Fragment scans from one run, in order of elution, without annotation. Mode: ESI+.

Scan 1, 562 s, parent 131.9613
#Ion m/z,I %
80.9395,2
86.0973,10
121.9657,100
131.9614,49

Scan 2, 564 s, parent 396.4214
#Ion m/z,I %
111.0814,14
123.0437,6
127.1158,10
195.1262,8
200.2018,6
212.0259,5
214.2540,7
228.2350,5
229.1032,7
230.9860,5
284.3018,5
309.3220,6
333.1967,6
377.1935,7
378.1864,7
394.2188,14
394.3095,8
396.4230,100

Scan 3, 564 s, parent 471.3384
#Ion m/z,I %
104.9934,100
133.0257,85
187.0363,40
219.9058,59
234.0614,41
385.2837,62
392.0561,40
409.2142,41
414.2585,48
425.1536,38
426.4002,36
427.2631,45
428.9766,64
451.3323,45
468.8060,36
469.1297,48
469.2394,53
469.3713,50

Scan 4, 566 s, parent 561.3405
#Ion m/z,I %
124.0820,6
125.0667,5
237.1759,7
264.8811,5
266.2837,5
281.3053,7
282.2805,30
283.2826,6
310.3093,48
393.2068,7
457.2797,6
481.2543,7
515.3127,13
517.3376,7
558.4812,6
559.3174,6
559.3799,100
559.5157,29

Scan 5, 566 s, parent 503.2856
#Ion m/z,I %
89.0583,4
121.0663,5
121.1004,5
199.0883,5
250.9403,5
306.9693,4
320.2330,5
332.2182,3
343.0810,6
399.2398,6
433.2964,8
457.2821,11
458.2745,4
484.4102,5
500.3702,3
501.3059,5
501.3750,16
503.2817,100

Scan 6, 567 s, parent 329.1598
#Ion m/z,I %
85.1015,4
107.0695,3
117.0700,4
118.9671,7
151.1154,6
176.1100,4
190.9096,5
196.1694,5
251.2063,6
266.8880,5
271.1521,5
282.2535,5
293.2186,7
299.1486,4
313.1662,5
324.1659,5
327.3340,4
329.1564,100

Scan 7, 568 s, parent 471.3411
#Ion m/z,I %
91.0500,52
104.9918,97
191.0693,38
265.2023,33
286.2648,48
315.1488,31
315.9563,38
333.0084,34
335.1902,52
369.2254,52
410.4085,38
450.3538,71
450.9537,44
452.5493,41
468.8737,41
469.3066,36
469.3524,84
469.4197,100

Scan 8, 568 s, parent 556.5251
#Ion m/z,I %
117.0899,13
254.2863,15
268.2608,19
270.2774,12
282.2757,15
302.3026,27
327.2052,12
519.2559,13
538.5212,45
539.5261,28
553.3007,12
553.8461,21
554.3604,17
554.4153,18
554.4432,23
554.5147,15
554.8815,12
556.5291,100

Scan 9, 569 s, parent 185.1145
#Ion m/z,I %
114.0552,19
116.9706,8
117.9796,5
127.9708,6
162.9942,7
185.1133,100

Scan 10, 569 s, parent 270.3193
#Ion m/z,I %
85.1002,16
111.1102,6
113.1322,7
132.9855,5
235.1023,5
240.1549,6
254.2111,5
270.3155,100

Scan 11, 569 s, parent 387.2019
#Ion m/z,I %
97.0650,4
101.0595,4
150.9862,5
203.1757,4
207.0319,5
282.2830,3
283.1556,10
295.1860,3
339.2159,5
339.3511,3
341.1837,5
344.1542,5
347.0822,5
369.1320,3
385.1667,3
385.2558,33
385.3456,14
387.1988,100

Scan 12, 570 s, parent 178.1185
#Ion m/z,I %
91.0539,8
119.0474,23
135.0060,6
178.1224,100

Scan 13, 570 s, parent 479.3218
#Ion m/z,I %
85.0995,7
90.9784,12
98.9847,19
176.0340,7
190.8959,7
197.0817,9
202.0565,9
225.0769,6
248.9898,9
249.1120,7
267.1800,12
311.1314,7
432.2330,6
434.8826,7
443.4185,8
448.3794,8
477.2289,8
479.3204,100

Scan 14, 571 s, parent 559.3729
#Ion m/z,I %
124.0880,5
140.0413,5
190.9096,8
262.1666,6
264.2745,10
282.2731,8
393.1553,5
393.8551,6
395.0166,5
421.8310,6
457.2724,7
516.3265,7
519.2933,6
538.5098,9
556.3812,13
556.5293,11
557.4395,6
559.3790,100

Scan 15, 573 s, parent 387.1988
#Ion m/z,I %
81.0684,4
87.0406,5
109.0638,4
133.0860,5
150.9275,6
184.8987,5
210.2240,4
216.9197,4
237.1423,4
250.8882,5
297.0818,4
325.1495,3
341.1908,16
371.2235,6
385.2563,20
385.2942,23
385.3501,4
387.1937,100

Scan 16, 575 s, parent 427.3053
#Ion m/z,I %
149.1358,5
151.0767,5
175.0334,5
199.2037,5
201.0479,5
204.1229,9
245.1515,5
275.1866,5
277.2014,5
291.1883,4
293.1951,7
308.1520,8
342.8615,5
358.9445,10
381.2750,7
425.2074,5
425.4405,4
427.3082,100

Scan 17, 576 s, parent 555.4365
#Ion m/z,I %
87.0429,19
183.2149,9
223.0568,8
270.2372,9
282.2744,20
283.2892,9
312.2497,9
319.2048,9
494.2606,9
518.4866,12
536.5009,9
552.6323,10
553.2380,11
553.2864,13
553.3463,68
553.5025,9
553.8486,39
555.4431,100

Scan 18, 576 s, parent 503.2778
#Ion m/z,I %
137.0128,4
161.1337,8
179.0597,5
205.1959,5
246.1048,5
249.0980,6
368.2778,4
369.1734,5
408.2628,5
457.2169,11
457.2712,8
478.6740,5
489.4631,4
499.3254,5
500.2762,6
501.3349,21
501.3836,7
503.2764,100

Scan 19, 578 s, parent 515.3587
#Ion m/z,I %
84.0440,4
98.9859,7
143.1062,3
147.0393,4
156.0724,4
241.1868,3
256.2589,10
386.2829,5
421.3672,3
460.3761,6
469.3203,6
474.9731,4
477.0178,6
495.3823,5
499.3746,4
512.4996,4
513.3306,6
515.3569,100

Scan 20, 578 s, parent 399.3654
#Ion m/z,I %
101.0925,58
159.0101,32
191.1029,33
235.2432,37
250.1790,39
269.1152,49
281.1425,39
285.2568,47
299.1470,100
299.1656,100
341.2324,35
344.1923,35
353.2252,49
372.9651,56
379.3115,32
383.7606,46
397.2527,35
397.3589,86

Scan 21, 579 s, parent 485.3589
#Ion m/z,I %
119.0072,9
133.0250,11
160.1075,9
186.0176,6
189.0552,9
203.1219,9
227.1926,7
283.1736,10
327.3017,5
362.2078,5
411.3341,5
415.2110,7
421.2387,7
482.5279,7
483.2511,5
483.3681,5
483.4107,5
485.3633,100

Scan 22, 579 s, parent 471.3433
#Ion m/z,I %
76.9332,27
89.0579,48
116.0762,40
121.1002,48
132.9731,28
199.1722,54
212.1995,49
214.1187,45
294.1461,34
335.2191,28
379.3114,34
423.2313,42
427.4158,31
452.2982,36
454.4135,30
468.4159,100
469.1885,43
469.3256,28

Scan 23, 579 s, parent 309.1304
#Ion m/z,I %
82.9434,4
123.1168,6
209.0824,3
210.9698,5
240.9745,5
291.2393,5
307.1501,4
309.1318,100

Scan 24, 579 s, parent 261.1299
#Ion m/z,I %
121.9462,4
124.0874,6
145.1037,4
151.0841,6
166.9662,4
220.1328,5
261.1316,100

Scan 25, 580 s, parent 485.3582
#Ion m/z,I %
119.0080,34
133.0856,7
201.1311,10
203.1279,6
227.1997,9
233.1653,6
236.0557,7
315.1584,8
380.2073,7
411.3179,6
420.2274,8
438.2154,9
440.1419,8
482.2617,6
483.2310,8
483.2878,7
483.3284,12
485.3563,100

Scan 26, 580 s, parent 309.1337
#Ion m/z,I %
97.1008,7
99.1160,6
125.1295,7
151.0947,5
177.1189,9
205.0928,9
228.0229,6
229.0307,6
268.2826,8
273.0421,7
289.1259,6
294.2557,7
307.1662,7
307.1870,7
307.2426,7
309.1308,100

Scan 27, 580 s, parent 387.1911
#Ion m/z,I %
126.9966,15
167.0293,11
237.1428,13
251.2032,15
283.1358,10
315.0831,9
330.6959,13
339.3485,7
341.1935,29
351.2439,10
367.3305,10
371.2224,11
383.2706,9
385.1711,8
385.2186,20
385.2566,100
385.3260,9

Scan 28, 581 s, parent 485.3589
#Ion m/z,I %
88.0496,4
104.9945,3
119.0086,17
140.0685,3
144.0789,4
185.0895,3
215.2016,4
228.2228,3
268.2545,3
284.1681,3
294.9754,3
391.3565,3
412.3463,3
443.2043,3
482.3105,3
483.1994,3
483.2497,4
485.3618,100

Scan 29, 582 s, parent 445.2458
#Ion m/z,I %
80.9469,4
107.9659,7
147.0813,5
163.9745,4
279.0095,7
287.1487,7
299.1413,3
307.1361,4
341.1942,3
371.3582,7
399.2299,12
399.2533,12
400.2348,7
429.2178,5
443.1988,3
443.2897,12
443.3427,26
445.2425,100

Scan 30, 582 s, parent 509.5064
#Ion m/z,I %
117.0904,12
253.2615,18
254.2499,100
255.2518,14
257.2640,10
271.2754,46
281.2936,22
282.2773,59
283.2920,18
299.3008,16
310.3137,16
389.1996,14
431.9017,14
450.2107,11
494.4249,10
506.8500,10
507.3361,15
509.5070,83

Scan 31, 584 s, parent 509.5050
#Ion m/z,I %
133.0883,8
226.2211,16
253.2606,15
254.2492,95
255.2539,23
271.2722,37
281.2961,33
282.2808,100
283.1796,8
283.2837,14
299.3089,16
300.3107,9
310.3124,28
327.3503,8
412.9775,9
443.5002,15
507.3318,9
509.5084,96

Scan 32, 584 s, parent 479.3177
#Ion m/z,I %
98.9833,11
124.9357,15
140.8983,5
174.9080,6
227.9531,5
243.0040,6
283.9325,6
311.1345,9
329.2786,8
340.9484,6
346.2717,6
359.2060,5
421.2078,7
460.2673,10
462.4746,6
465.2393,5
477.2596,6
479.3230,100

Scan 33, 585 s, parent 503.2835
#Ion m/z,I %
85.0258,5
90.9749,7
99.0828,5
133.0245,5
140.0692,4
175.0844,4
217.0920,5
265.1639,4
278.1876,4
304.9732,6
335.1090,4
335.1535,4
371.7370,4
399.2328,6
457.2744,19
500.1513,4
501.3242,12
503.2828,100

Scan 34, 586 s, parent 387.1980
#Ion m/z,I %
82.9482,4
130.0739,4
131.0710,4
230.9771,3
237.1524,5
252.9625,4
253.0473,3
262.9183,3
322.9780,4
330.0861,3
331.1121,4
341.1996,7
342.2035,3
385.1748,3
385.2565,28
385.2868,28
385.3443,3
387.2033,100

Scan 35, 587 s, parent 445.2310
#Ion m/z,I %
137.0612,9
138.1266,12
165.0941,9
249.1373,10
253.1470,8
261.1320,12
264.8160,12
290.9648,10
317.2151,10
341.1923,10
357.1877,9
384.1310,9
385.8980,12
399.2348,11
406.9862,12
432.8120,9
442.3870,9
443.3331,100

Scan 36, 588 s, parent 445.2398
#Ion m/z,I %
98.9814,3
121.0978,3
199.0737,5
216.1848,3
273.0714,5
319.0292,5
329.1649,5
337.1659,4
341.1967,4
383.1685,4
391.2393,6
399.1357,5
399.2365,10
442.3827,6
442.4262,4
443.2980,25
443.3362,27
445.2385,100

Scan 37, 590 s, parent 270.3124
#Ion m/z,I %
101.0707,91
111.1170,75
127.1454,69
132.9887,50
135.0048,88
153.0199,100
227.2595,94

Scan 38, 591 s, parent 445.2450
#Ion m/z,I %
135.0783,3
177.0899,4
184.8971,3
205.0869,3
243.9369,3
245.1187,3
363.3122,3
371.3640,5
372.2301,4
377.1741,3
399.2380,8
400.1733,3
424.5071,3
442.3534,3
443.3060,19
443.3509,15
443.7198,4
445.2394,100

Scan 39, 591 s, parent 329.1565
#Ion m/z,I %
98.9840,5
121.0855,4
158.9686,8
162.9069,6
168.1382,4
177.1144,5
180.1136,7
222.2260,4
283.1421,4
327.1415,5
327.1827,10
327.2588,6
327.3811,5
329.1565,100

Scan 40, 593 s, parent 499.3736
#Ion m/z,I %
87.0452,38
101.0702,9
133.0232,48
147.0338,8
189.0936,10
203.1275,24
204.1250,10
210.1187,9
212.2379,10
275.1664,12
359.1594,13
362.1511,10
376.7970,8
411.3292,8
457.2734,12
457.3376,18
496.2812,11
499.3738,100

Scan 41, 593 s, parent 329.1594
#Ion m/z,I %
90.9773,3
95.0164,6
124.0849,4
133.1021,5
141.0246,7
171.0994,3
207.1213,3
219.0957,4
256.2491,3
306.1498,3
311.2794,3
327.1469,3
327.2387,3
329.1563,100

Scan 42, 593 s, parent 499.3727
#Ion m/z,I %
87.0416,17
117.0915,6
121.0149,11
132.9241,5
133.0236,50
134.0271,6
134.0916,7
226.9586,5
301.1676,4
320.9810,4
363.2614,6
393.1770,5
412.3177,7
419.9360,6
457.2759,9
496.3264,5
497.2296,5
499.3736,100

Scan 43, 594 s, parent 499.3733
#Ion m/z,I %
87.0454,8
103.0378,2
133.0238,43
230.1976,3
242.2719,2
375.1796,2
411.3190,5
412.3261,4
435.3125,3
441.1833,2
457.3469,2
458.9995,3
475.4044,2
496.3384,2
496.8307,6
497.2159,2
497.8252,4
499.3752,100

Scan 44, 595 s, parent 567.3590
#Ion m/z,I %
87.0438,20
90.9796,12
133.0229,50
217.1777,11
239.2484,10
282.2707,21
283.2835,19
310.3206,51
313.3406,13
327.3369,14
481.3212,11
499.3380,11
499.3810,100
500.3793,48
564.3738,18
565.3419,17
565.5687,31
567.3662,60

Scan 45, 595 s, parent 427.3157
#Ion m/z,I %
90.9763,49
95.0848,62
121.1012,97
165.0963,49
171.1396,64
219.1252,41
250.1161,44
289.1382,59
359.2144,46
360.2130,44
388.0732,100
423.9015,69
424.7578,67
425.2325,100
425.3568,49

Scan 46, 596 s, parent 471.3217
#Ion m/z,I %
90.9771,4
137.0063,6
141.0870,3
152.1523,4
170.9610,4
171.0634,4
177.1034,3
210.1188,5
300.9909,4
363.0838,4
399.2275,3
409.2787,3
409.3794,5
410.9541,4
469.3036,5
469.3453,8
469.4302,7
471.3285,100

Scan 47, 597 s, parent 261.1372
#Ion m/z,I %
199.1220,80
200.2020,100
201.1373,77
216.9608,87
243.8896,80
259.1540,67
259.2127,63

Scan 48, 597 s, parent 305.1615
#Ion m/z,I %
113.0609,35
138.9088,43
191.1606,41
263.1310,35
284.0388,80
285.1365,51
303.0976,100
303.1368,94
303.1756,51

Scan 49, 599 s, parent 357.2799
#Ion m/z,I %
107.0840,27
117.9861,20
119.0830,20
132.9647,21
147.1196,40
149.1289,21
150.1342,20
158.1290,23
159.1059,22
161.1345,26
179.0321,26
179.0962,25
181.1198,25
199.1429,32
243.2081,23
339.2673,26
355.2469,62
355.2773,100

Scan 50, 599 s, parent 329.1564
#Ion m/z,I %
107.0694,4
134.0018,3
186.0629,4
187.1029,3
191.1070,3
197.0925,3
207.1298,6
221.0722,3
257.1955,5
261.1154,3
283.1533,4
298.1771,3
307.2127,4
312.1902,3
329.1599,100

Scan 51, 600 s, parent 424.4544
#Ion m/z,I %
89.0584,16
90.9769,31
145.0821,9
145.9952,10
163.1475,13
186.1915,16
223.1167,12
286.9784,16
308.9874,13
322.1749,12
340.9569,15
355.1910,10
356.9819,11
378.3239,13
386.9822,10
422.2117,10
422.2585,15
424.4532,100

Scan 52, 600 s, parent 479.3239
#Ion m/z,I %
85.1002,3
90.9794,3
193.0427,3
218.0968,5
244.0539,3
311.1359,7
312.9863,3
315.1137,3
346.8692,3
347.9099,3
420.9415,4
421.2473,3
436.2762,3
476.4347,5
477.3100,7
477.3618,7
477.8192,4
479.3210,100

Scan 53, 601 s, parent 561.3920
#Ion m/z,I %
90.9761,7
108.0852,8
190.9104,7
195.0414,48
226.9528,8
263.9026,7
264.2739,7
310.3173,10
341.3124,7
479.3244,7
515.3195,12
516.3282,10
517.3278,12
519.2654,15
559.3795,100
559.5184,76
559.8672,15
561.3857,65

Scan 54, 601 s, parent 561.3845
#Ion m/z,I %
84.0863,5
183.0591,6
188.8798,7
195.0394,35
282.2860,10
299.3272,9
310.3135,8
330.8482,9
337.1553,6
515.3193,12
519.2626,16
520.2667,6
546.5260,7
559.2960,6
559.3768,100
559.5202,50
559.8637,13
561.3887,78

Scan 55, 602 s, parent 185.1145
#Ion m/z,I %
117.9783,7
126.1325,10
161.9644,6
162.9924,13
163.9975,8
172.9846,6
181.9756,8
185.1136,100

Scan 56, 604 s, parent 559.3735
#Ion m/z,I %
87.0445,6
88.0461,5
109.0982,5
130.1517,4
162.9964,4
209.1191,3
281.1742,4
331.2249,4
359.0213,4
457.3447,6
459.4178,3
515.3162,5
516.3270,8
519.2608,6
521.2569,4
538.3914,4
557.3688,7
559.3813,100

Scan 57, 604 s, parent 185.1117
#Ion m/z,I %
115.9680,8
117.9799,11
127.9765,4
132.9622,6
140.9894,6
161.9694,15
162.9950,8
185.1148,100

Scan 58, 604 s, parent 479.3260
#Ion m/z,I %
85.0998,5
213.0148,5
219.1381,5
226.9550,5
252.9749,4
283.0036,5
320.8107,4
325.0835,6
339.2624,5
353.2745,4
361.1900,6
389.3036,5
408.9713,5
411.2141,4
441.2299,4
459.2892,5
477.3128,4
479.3259,100

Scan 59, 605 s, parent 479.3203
#Ion m/z,I %
98.9815,6
135.0412,6
140.0671,7
181.0098,7
222.1456,7
231.0890,6
243.0158,6
255.2305,5
269.0758,5
311.0635,6
389.3312,7
407.1812,5
412.9596,5
435.3154,5
476.3270,6
477.2946,11
477.3289,8
479.3215,100

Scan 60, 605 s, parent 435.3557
#Ion m/z,I %
98.9839,100
99.1173,3
116.9959,10
132.9898,5
149.1304,4
162.9114,3
184.8963,6
211.0977,6
260.1140,3
267.1631,4
291.1425,4
321.1486,3
328.9767,3
335.2210,3
359.1151,3
375.2482,3
379.1563,3
433.2678,4

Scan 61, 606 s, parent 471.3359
#Ion m/z,I %
81.0715,7
82.9447,5
83.0849,6
85.0987,8
189.0125,5
226.9529,6
239.1272,7
300.8801,8
301.0628,5
312.0170,7
337.2393,5
343.0629,5
404.9814,5
413.1159,8
468.4206,9
469.3102,5
469.4148,7
471.3303,100

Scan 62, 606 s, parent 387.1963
#Ion m/z,I %
168.0372,4
177.1117,5
218.2505,4
219.0903,5
227.1025,5
251.0088,5
259.0801,3
270.1700,5
291.8267,7
319.1021,4
341.1915,17
342.1905,7
385.0735,4
385.2090,5
385.2551,30
385.3003,15
385.3506,5
387.1984,100

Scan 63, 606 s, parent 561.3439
#Ion m/z,I %
126.0950,7
151.1166,10
191.1550,9
195.1242,8
240.9737,9
252.1746,10
282.3006,15
310.3161,8
318.9873,8
391.0964,9
471.3252,7
487.3561,7
515.3220,16
519.2605,15
519.2983,13
559.2882,11
559.3791,96
559.5168,100

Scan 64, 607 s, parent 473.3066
#Ion m/z,I %
140.0731,5
171.0117,4
175.0347,4
226.9447,5
271.0206,6
299.8792,4
305.1381,4
305.9610,5
306.9437,4
354.1704,4
358.9683,4
381.2303,5
430.9769,4
431.3418,5
435.3936,5
471.1851,6
471.3298,100
473.3093,57

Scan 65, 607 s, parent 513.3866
#Ion m/z,I %
90.9814,7
99.0831,9
139.1116,8
147.0399,59
158.9651,10
226.9496,8
283.1837,9
343.2312,8
381.7884,7
416.1726,7
465.3600,12
469.3359,10
509.8079,7
510.2356,7
510.3712,8
511.2039,7
511.4087,15
513.3865,100

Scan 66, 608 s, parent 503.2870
#Ion m/z,I %
87.0430,4
176.0001,3
192.0187,3
226.9525,3
275.9432,4
284.8034,3
295.2072,3
307.0089,3
344.9058,3
387.2510,4
399.2353,4
423.2885,4
436.1437,4
437.1990,4
457.2719,20
501.2964,9
501.3849,4
503.2812,100

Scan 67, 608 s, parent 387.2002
#Ion m/z,I %
80.9447,9
113.0603,5
136.1232,6
204.7686,4
205.0197,5
216.9247,5
231.0238,4
261.0712,7
283.1556,10
301.1560,5
304.9760,5
316.9870,4
329.0009,5
341.1994,23
342.2008,4
371.2388,5
385.2616,46
387.2010,100

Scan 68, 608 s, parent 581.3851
#Ion m/z,I %
158.0860,9
204.9917,10
226.9517,16
258.1662,14
258.8965,12
297.2972,16
403.1010,9
513.3891,100
514.3913,25
515.3972,13
540.3997,9
543.2594,8
559.3710,9
566.0156,8
577.9052,8
578.4540,9
579.3583,29
579.5170,10

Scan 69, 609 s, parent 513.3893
#Ion m/z,I %
85.1044,3
101.0625,3
124.0839,5
147.0383,19
148.0453,3
157.1222,5
190.9058,4
198.0174,3
256.2673,4
289.1875,4
411.3158,3
445.2412,3
465.3703,3
469.3197,3
511.2748,4
511.3964,9
511.8175,4
513.3892,100

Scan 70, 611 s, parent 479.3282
#Ion m/z,I %
90.9791,24
98.9843,100
124.9351,34
174.1400,25
184.8805,28
190.9413,27
200.8698,33
267.1698,51
311.1387,58
315.1355,37
396.9839,32
415.2484,23
421.2473,32
425.1476,28
435.3750,27
452.2108,29
477.2231,24
477.3263,24

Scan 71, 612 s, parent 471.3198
#Ion m/z,I %
121.1011,57
122.1066,44
177.1126,49
191.0683,50
229.2169,60
240.1489,36
273.1418,46
276.1557,51
303.0590,40
307.1871,40
387.9884,37
430.1999,39
433.0044,37
468.4184,100
468.9822,49
469.2805,63
469.3534,51
469.4309,83

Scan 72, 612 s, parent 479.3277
#Ion m/z,I %
80.9471,7
96.0210,4
98.9829,4
135.0784,4
138.1271,4
211.2000,4
220.1059,5
242.9412,4
311.1375,10
311.9323,4
312.1449,4
329.1487,4
394.8876,6
419.2504,5
431.3369,7
477.2376,4
477.3192,8
479.3232,100

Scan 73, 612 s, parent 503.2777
#Ion m/z,I %
90.9752,7
157.0194,5
175.0967,6
211.0069,5
213.1088,5
226.9536,5
242.9259,5
244.9724,5
279.1275,7
427.0871,5
437.1901,7
454.9670,6
457.2880,5
458.2586,8
473.2126,7
500.3626,9
501.3645,20
503.2837,100

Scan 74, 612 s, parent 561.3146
#Ion m/z,I %
130.0636,11
133.9793,9
140.0700,10
158.9643,12
165.0973,12
309.3307,14
317.1357,10
412.9260,12
459.2944,11
501.3638,9
515.3278,17
516.3264,14
519.2607,42
536.8602,9
559.2936,10
559.3734,94
559.5165,100
559.7842,9

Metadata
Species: Homo sapiens
Instrument: maXis impact HD
Run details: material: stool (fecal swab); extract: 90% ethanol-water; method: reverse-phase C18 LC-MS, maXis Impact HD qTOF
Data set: American Gut Phase 1 - Metabolomics
MassIVE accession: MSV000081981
